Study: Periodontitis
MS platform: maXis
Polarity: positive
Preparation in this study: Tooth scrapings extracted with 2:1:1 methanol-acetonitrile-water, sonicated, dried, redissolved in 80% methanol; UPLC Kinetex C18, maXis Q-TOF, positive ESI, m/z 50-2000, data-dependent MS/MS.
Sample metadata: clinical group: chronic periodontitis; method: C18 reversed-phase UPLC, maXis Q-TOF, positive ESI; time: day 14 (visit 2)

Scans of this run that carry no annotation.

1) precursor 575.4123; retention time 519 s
247.037 4
337.160 4
360.839 4
419.806 2
436.831 4
452.690 4
470.230 4
501.326 4
508.110 5
511.824 3
512.765 4
553.795 5
561.251 4
575.415 100

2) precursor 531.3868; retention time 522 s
382.279 7
432.348 7
436.202 8
436.825 8
438.839 6
449.312 6
452.792 6
453.791 7
458.838 6
488.802 11
491.841 8
504.486 6
506.819 6
531.385 100

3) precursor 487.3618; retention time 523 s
136.922 7
154.931 10
314.851 6
368.887 5
374.826 7
392.838 11
410.841 14
428.853 15
429.855 8
430.831 5
446.865 7
448.855 6
464.874 6
487.359 100

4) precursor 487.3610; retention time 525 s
136.920 12
154.931 13
332.867 10
350.879 14
374.820 11
392.834 14
398.191 8
410.849 21
411.840 9
428.852 28
446.865 22
447.874 9
464.875 15
487.359 100

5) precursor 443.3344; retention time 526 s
136.921 25
138.919 5
154.933 6
172.944 12
252.911 8
270.918 9
350.390 6
361.175 6
379.165 6
397.193 6
398.190 6
400.855 6
421.848 6
443.333 100

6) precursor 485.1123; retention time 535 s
193.950 13
212.918 10
314.851 11
368.882 25
374.818 12
392.828 16
406.265 10
410.838 18
428.854 27
429.853 14
434.862 9
446.864 26
464.879 16
485.111 100

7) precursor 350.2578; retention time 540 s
112.027 16
131.004 6
132.009 3
149.010 3
223.051 4
224.058 3
231.144 17
232.141 3
264.887 2
295.195 5
296.198 4
313.210 6
331.213 5
350.259 100

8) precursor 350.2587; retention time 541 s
112.028 16
121.031 2
131.002 11
149.013 3
167.021 2
223.050 10
231.143 22
263.907 2
295.192 7
296.198 3
313.203 5
314.204 3
331.217 10
350.259 100

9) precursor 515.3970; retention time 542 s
112.027 28
223.050 14
231.143 11
295.197 10
331.218 9
350.260 100
350.307 10
350.758 51
351.260 21
351.755 8
352.255 10
387.250 8
405.261 7
515.396 22

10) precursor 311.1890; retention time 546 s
173.926 7
194.913 7
210.912 6
215.897 8
267.915 7
271.062 11
272.887 8
283.150 8
290.901 14
292.894 12
293.182 47
301.040 6
308.906 15
311.191 100

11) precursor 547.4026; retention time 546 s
293.179 69
294.183 28
295.183 4
297.160 5
299.751 3
311.122 4
311.189 100
312.193 19
313.189 6
315.182 5
329.200 51
330.201 20
468.214 3
547.404 27

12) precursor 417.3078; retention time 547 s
112.988 6
281.123 6
293.181 8
294.179 4
301.038 6
311.193 15
313.210 4
315.229 7
329.200 4
364.855 4
371.151 4
389.159 7
398.132 6
417.309 100

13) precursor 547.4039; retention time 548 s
293.180 64
294.181 12
311.190 100
312.192 14
313.196 3
329.200 27
330.203 7
547.402 11

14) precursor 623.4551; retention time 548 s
293.178 19
294.181 7
295.193 38
296.198 7
311.191 46
312.191 12
313.205 64
314.208 11
329.200 12
331.216 52
332.218 11
496.344 9
496.847 7
623.454 100

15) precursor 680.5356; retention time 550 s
231.144 14
350.260 63
350.761 29
351.261 8
353.268 100
354.270 17
387.243 3
515.398 53
515.899 37
516.400 13
516.902 3

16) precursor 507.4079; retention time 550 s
207.071 39
208.071 11
239.240 10
313.201 13
313.276 10
342.269 100
342.770 96
343.268 26
343.772 15
371.265 70
372.269 21
373.261 25
389.269 31
507.410 10

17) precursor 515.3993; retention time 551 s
112.027 6
131.001 5
223.049 11
231.144 17
295.195 5
313.206 9
313.272 2
331.215 6
350.259 100
350.760 36
351.261 10
387.242 10
405.252 3
515.397 22

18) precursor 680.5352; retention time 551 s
231.143 6
350.259 36
350.761 17
351.262 4
353.268 100
354.270 14
387.241 2
515.397 24
515.899 13
516.399 5

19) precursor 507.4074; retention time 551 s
207.069 11
208.074 9
331.212 11
333.247 10
342.269 100
342.769 47
343.269 33
371.263 40
372.267 16
373.270 16
374.271 10
389.273 18
456.719 10
507.413 18

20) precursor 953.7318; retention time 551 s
293.179 10
295.197 10
296.197 9
299.187 11
311.191 14
313.207 29
331.214 21
369.234 16
567.138 12
623.454 100
624.457 39
625.470 13
699.512 15
953.723 24

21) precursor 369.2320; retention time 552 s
112.028 7
131.000 11
149.010 7
223.051 8
295.194 20
313.202 10
314.210 7
331.215 17
350.257 100
350.760 58
351.258 9
359.272 16
359.757 8
367.191 7

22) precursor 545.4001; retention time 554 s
196.112 4
294.199 5
297.912 4
302.892 6
368.888 6
369.888 5
398.856 4
400.653 4
443.160 10
444.180 4
447.825 6
482.776 4
502.006 7
545.403 100

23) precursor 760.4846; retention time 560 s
133.081 3
146.979 3
184.072 25
185.075 4
313.264 3
545.817 4
577.526 3
578.510 3
648.729 2
704.651 3
705.732 4
757.542 5
758.563 3
760.484 100

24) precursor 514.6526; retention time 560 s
343.201 5
389.388 8
391.786 10
392.274 9
395.771 8
396.822 6
424.785 7
464.804 8
491.160 14
500.790 8
512.984 25
514.656 100

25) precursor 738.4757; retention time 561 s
184.073 16
186.075 2
425.518 2
506.732 2
529.275 3
551.508 2
644.258 3
734.565 3
735.470 2
735.571 2
735.992 2
736.453 2
738.475 100

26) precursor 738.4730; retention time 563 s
184.073 16
379.285 7
380.284 3
480.802 2
552.728 2
616.706 2
621.588 2
633.339 2
654.709 2
734.571 3
735.488 2
735.556 5
735.979 2
738.470 100

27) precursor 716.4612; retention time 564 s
195.002 4
337.207 3
451.971 3
607.072 3
713.369 3
713.448 2
713.992 2
714.458 3
716.460 100

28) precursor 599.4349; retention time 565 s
231.840 5
300.880 5
319.193 71
320.196 8
337.205 100
338.208 31
339.199 4
349.099 7
355.214 14
356.224 7
392.317 5
450.349 6
561.416 12
599.429 14

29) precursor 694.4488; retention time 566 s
132.148 1
133.086 1
166.086 1
425.302 1
443.309 1
473.800 1
502.809 1
523.480 1
523.528 1
576.745 1
629.104 1
672.603 1
691.939 2
694.449 100

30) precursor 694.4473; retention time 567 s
153.125 1
299.276 1
393.331 1
459.269 2
554.763 1
578.083 2
636.051 1
644.223 1
691.466 2
691.945 2
692.431 1
694.448 100

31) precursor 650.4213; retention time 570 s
122.098 1
327.043 1
392.811 1
419.804 1
510.791 1
526.523 1
549.737 1
553.255 2
554.254 1
647.413 1
647.926 1
648.013 1
648.428 1
650.423 100

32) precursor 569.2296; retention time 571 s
522.815 6
525.212 5
569.233 100

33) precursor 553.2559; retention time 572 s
201.094 1
254.120 1
285.107 3
306.896 1
405.168 1
419.183 11
420.184 3
421.181 1
435.160 1
463.934 1
488.992 1
506.807 1
531.221 1
553.256 100

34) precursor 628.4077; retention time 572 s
133.082 3
553.265 3
591.158 1
625.387 1
625.926 2
626.394 2
626.449 2
628.408 100

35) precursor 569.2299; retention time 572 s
329.897 5
384.826 5
489.810 5
500.946 5
502.336 5
508.828 5
569.229 100

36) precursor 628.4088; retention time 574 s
177.112 1
553.255 1
625.400 2
625.889 1
626.397 1
628.409 100

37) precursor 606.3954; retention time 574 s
133.091 6
150.135 6
195.135 7
199.122 10
221.136 6
309.200 8
466.117 6
494.802 5
521.711 6
564.092 6
587.058 7
603.410 7
604.335 5
606.394 100

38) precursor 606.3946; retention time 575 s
603.385 1
603.887 2
604.399 1
606.399 100

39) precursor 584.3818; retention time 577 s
60.915 2
133.086 3
155.096 1
177.070 1
266.115 1
287.006 1
300.892 1
322.867 1
344.371 1
500.960 1
568.328 1
581.369 4
581.874 3
584.384 100

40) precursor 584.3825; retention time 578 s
581.371 2
581.876 2
582.383 1
582.878 1
584.385 100

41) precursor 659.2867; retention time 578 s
368.279 3
378.390 3
391.161 2
426.834 4
639.748 4
659.289 100

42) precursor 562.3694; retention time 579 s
146.093 3
177.108 3
287.173 4
320.972 3
348.057 3
391.771 4
403.227 5
519.219 5
525.068 5
530.855 4
542.274 4
559.868 5
560.402 4
562.369 100

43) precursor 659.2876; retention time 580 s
238.144 1
309.212 1
313.354 1
361.151 1
391.165 2
392.165 1
502.849 1
510.279 1
511.277 1
536.151 1
562.777 1
581.243 1
657.433 1
659.289 100

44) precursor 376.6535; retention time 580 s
131.001 13
147.117 100
148.122 16
274.917 12
290.895 11
308.908 15
318.153 11
345.224 18
356.072 10
356.144 17
363.772 11
365.147 18
366.283 11
376.654 12

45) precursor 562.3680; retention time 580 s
173.078 1
313.291 1
437.034 1
462.501 1
500.813 1
503.282 1
519.217 2
547.928 1
553.249 1
559.346 2
559.857 2
560.373 3
560.407 2
562.371 100

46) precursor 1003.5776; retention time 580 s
147.109 7
367.284 22
369.275 5
611.199 3
619.450 4
659.288 100
660.286 50
661.287 13
662.303 4
665.266 4
677.298 4
729.688 5
828.428 5
1003.563 4

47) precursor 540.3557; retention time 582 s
156.102 3
249.117 3
369.207 2
428.855 2
437.823 3
474.431 3
496.765 3
498.813 2
500.772 3
537.349 4
537.853 3
538.351 3
540.356 100

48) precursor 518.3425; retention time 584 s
199.136 4
221.139 6
224.785 4
276.104 4
354.358 4
448.216 4
464.985 4
482.147 5
500.879 4
515.339 7
515.383 5
515.837 7
516.349 4
518.343 100

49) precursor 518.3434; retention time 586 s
179.076 1
233.072 2
277.091 2
295.189 2
417.833 2
472.812 2
484.380 1
501.377 2
515.335 4
515.390 5
515.843 4
516.343 3
516.393 2
518.341 100

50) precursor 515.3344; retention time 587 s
285.881 23
313.204 12
332.394 19
334.877 21
367.844 19
374.345 19
399.773 18
438.997 20
443.881 21
515.335 100

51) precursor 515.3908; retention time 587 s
272.307 8
331.209 6
395.758 8
400.859 6
404.319 8
462.841 6
515.390 100

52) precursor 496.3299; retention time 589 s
109.105 3
136.927 3
251.086 4
279.881 3
333.185 4
335.381 3
338.854 3
358.884 3
451.156 3
493.321 7
493.818 4
494.321 4
494.568 36
496.332 100

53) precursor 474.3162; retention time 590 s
155.098 5
218.103 5
251.130 6
296.362 5
314.203 7
331.223 7
432.365 5
466.134 5
471.298 7
471.367 33
472.102 4
472.303 7
472.366 15
474.316 100

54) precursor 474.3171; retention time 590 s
200.926 4
218.938 7
295.195 8
313.205 10
314.196 6
331.211 7
430.843 5
466.443 4
471.320 8
471.368 45
471.809 8
472.306 5
472.370 28
474.319 100

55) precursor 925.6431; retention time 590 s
671.396 6
763.115 7
922.014 16
923.011 9
923.992 6
925.640 100

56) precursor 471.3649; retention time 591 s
294.226 11
313.208 31
313.734 12
314.213 11
331.212 22
332.217 12
339.044 13
389.290 12
413.333 12
413.854 12
422.865 12
458.314 13
463.333 12
471.368 100

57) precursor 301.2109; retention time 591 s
124.119 5
239.242 4
240.241 10
257.246 12
258.252 21
258.922 4
259.246 8
275.264 7
276.259 14
301.211 100

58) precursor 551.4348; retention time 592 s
257.247 20
258.248 16
294.233 40
294.737 27
295.195 60
296.200 19
303.238 28
313.205 100
331.216 83
413.348 59
413.848 31
422.353 19
422.854 26
551.434 44

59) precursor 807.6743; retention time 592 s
146.980 12
184.070 56
272.183 9
295.194 63
296.198 29
313.207 81
314.207 16
331.216 74
332.219 27
551.434 100
552.437 22
569.453 26
570.455 9
603.529 10

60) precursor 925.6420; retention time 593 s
138.063 5
302.220 4
312.717 6
391.175 3
845.629 5
846.627 7
922.017 16
922.518 5
923.011 11
923.994 9
925.639 100

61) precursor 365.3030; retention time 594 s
294.223 4
295.357 4
300.879 3
301.207 6
303.228 3
317.200 5
334.268 4
335.247 3
363.240 3
363.287 15
365.304 100

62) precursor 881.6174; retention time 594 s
184.073 2
331.217 3
416.758 2
507.748 2
582.735 2
607.436 2
845.616 3
846.622 2
872.267 3
881.617 100

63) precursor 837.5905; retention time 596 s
547.336 2
605.750 2
644.261 2
758.703 2
760.298 2
775.005 2
835.344 1
837.589 100

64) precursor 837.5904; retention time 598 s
184.063 6
231.139 6
262.054 5
323.225 9
341.235 10
359.243 8
397.256 5
436.858 8
463.251 7
482.278 4
568.924 6
652.297 6
659.661 4
837.592 100

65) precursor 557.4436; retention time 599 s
112.027 17
130.999 2
223.049 12
245.158 24
323.225 5
341.235 3
359.243 4
378.289 100
378.791 46
379.292 8
380.287 3
415.270 5
557.443 25

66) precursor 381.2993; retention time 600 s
112.028 13
131.001 17
149.014 6
223.048 4
245.159 9
323.225 7
341.236 11
342.241 8
359.247 7
360.251 4
378.290 10
378.792 32
379.294 10
381.299 100

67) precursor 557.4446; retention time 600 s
112.028 30
121.033 5
223.049 17
245.159 28
246.160 5
323.224 5
341.238 8
359.249 7
378.290 100
378.792 46
379.295 12
380.289 6
415.273 5
557.445 26

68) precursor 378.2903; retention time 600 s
112.028 24
121.032 2
131.001 8
149.014 3
223.049 11
245.159 8
323.226 7
324.234 2
340.259 3
341.237 12
342.243 2
359.250 10
360.251 3
378.291 100

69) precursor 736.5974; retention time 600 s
184.075 4
245.159 6
378.291 15
378.792 5
379.293 3
381.300 100
382.302 18
557.445 13
557.946 7
558.446 3
734.569 2

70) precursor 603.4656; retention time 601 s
318.233 6
321.211 57
322.211 8
339.221 100
340.223 29
341.219 6
343.210 3
357.233 40
358.237 8
359.226 3
381.309 2
415.333 3
451.498 3
603.469 39

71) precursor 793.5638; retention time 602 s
146.991 6
184.074 18
185.077 5
198.980 5
321.217 7
371.766 8
434.357 8
513.820 8
515.369 6
604.552 8
611.928 8
652.963 7
791.476 6
793.563 100

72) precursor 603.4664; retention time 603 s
321.211 61
322.213 10
323.213 2
339.221 100
340.224 16
341.225 3
343.215 3
357.231 19
358.236 6
603.464 7

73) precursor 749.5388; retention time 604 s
184.072 17
195.004 7
339.207 3
359.203 4
361.888 4
577.501 4
578.507 4
600.651 4
680.743 4
745.520 4
746.567 3
746.623 5
747.494 2
749.537 100

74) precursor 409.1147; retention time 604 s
242.922 8
295.194 11
321.210 47
322.212 23
323.228 7
331.216 10
339.223 100
340.227 24
357.231 34
358.241 9
367.734 6
391.809 6
406.332 8
409.113 45

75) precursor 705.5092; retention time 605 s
184.074 3
295.210 4
300.236 4
324.862 3
336.671 4
556.799 4
705.510 100

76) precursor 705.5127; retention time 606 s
220.932 2
300.872 2
302.883 3
316.937 2
331.213 2
331.792 2
343.279 2
363.308 2
394.068 2
459.702 2
548.440 2
673.151 2
701.545 2
705.513 100

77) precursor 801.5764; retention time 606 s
323.225 66
324.228 18
341.234 100
359.246 73
360.249 17
397.263 19
415.273 32
443.268 100
444.267 22
461.281 14
755.571 48
756.574 22
757.571 18
801.572 47

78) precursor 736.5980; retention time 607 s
245.160 3
378.292 29
378.793 17
379.294 6
381.301 100
382.303 31
557.446 14
557.946 8
558.447 3

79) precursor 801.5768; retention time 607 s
323.227 50
324.227 17
341.237 83
342.239 13
359.248 57
360.251 15
397.260 28
415.272 19
443.269 100
444.272 29
461.282 13
755.571 48
756.570 18
801.576 48

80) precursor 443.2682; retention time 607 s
211.132 11
225.869 10
323.225 50
324.230 23
341.237 100
342.236 18
359.248 56
377.259 9
378.266 9
396.853 9
397.259 39
398.260 12
415.273 13
443.269 94

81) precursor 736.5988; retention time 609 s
245.159 3
378.292 28
378.793 14
379.293 3
381.301 100
382.303 27
557.445 17
557.948 10
558.449 4

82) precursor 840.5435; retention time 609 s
341.236 8
359.246 7
397.265 9
397.757 11
463.253 10
474.878 8
483.385 12
576.425 12
655.573 9
662.296 8
663.389 14
663.895 8
838.052 11
840.542 100

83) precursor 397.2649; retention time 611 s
112.025 13
131.001 14
205.043 4
223.049 22
245.157 7
323.226 5
327.217 8
341.236 17
359.246 14
378.289 100
378.791 55
379.292 15
379.790 6
387.282 6

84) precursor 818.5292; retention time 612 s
184.073 8
327.226 2
449.248 3
456.226 4
459.750 3
460.257 3
460.825 2
462.327 2
513.180 3
655.572 2
692.385 4
815.507 2
816.292 3
818.529 100

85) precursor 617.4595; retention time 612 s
341.243 4
535.206 6
553.216 6
617.462 100

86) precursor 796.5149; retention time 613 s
184.074 10
195.006 2
204.091 2
209.140 3
390.853 2
397.274 2
489.321 2
514.042 3
556.758 3
570.386 3
737.110 3
793.560 4
794.033 2
796.518 100

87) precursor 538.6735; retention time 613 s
233.073 7
323.851 8
341.242 7
399.770 6
500.379 6
536.289 9
536.666 21
536.998 30
538.675 100

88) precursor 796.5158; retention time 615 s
168.064 4
184.074 10
366.139 3
412.268 5
723.691 3
793.504 4
793.592 4
794.395 3
796.520 100

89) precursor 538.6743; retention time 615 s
408.770 7
478.321 7
521.912 7
530.438 7
535.944 9
536.661 22
537.003 13
538.674 100

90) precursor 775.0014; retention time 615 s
146.093 5
177.110 6
184.063 7
184.090 3
195.004 6
287.151 5
626.388 5
716.709 5
732.736 3
771.998 4
772.515 4
772.788 6
773.429 3
775.003 100

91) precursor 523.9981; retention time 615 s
498.382 7
504.170 8
521.994 21
522.333 7
522.435 9
523.996 100
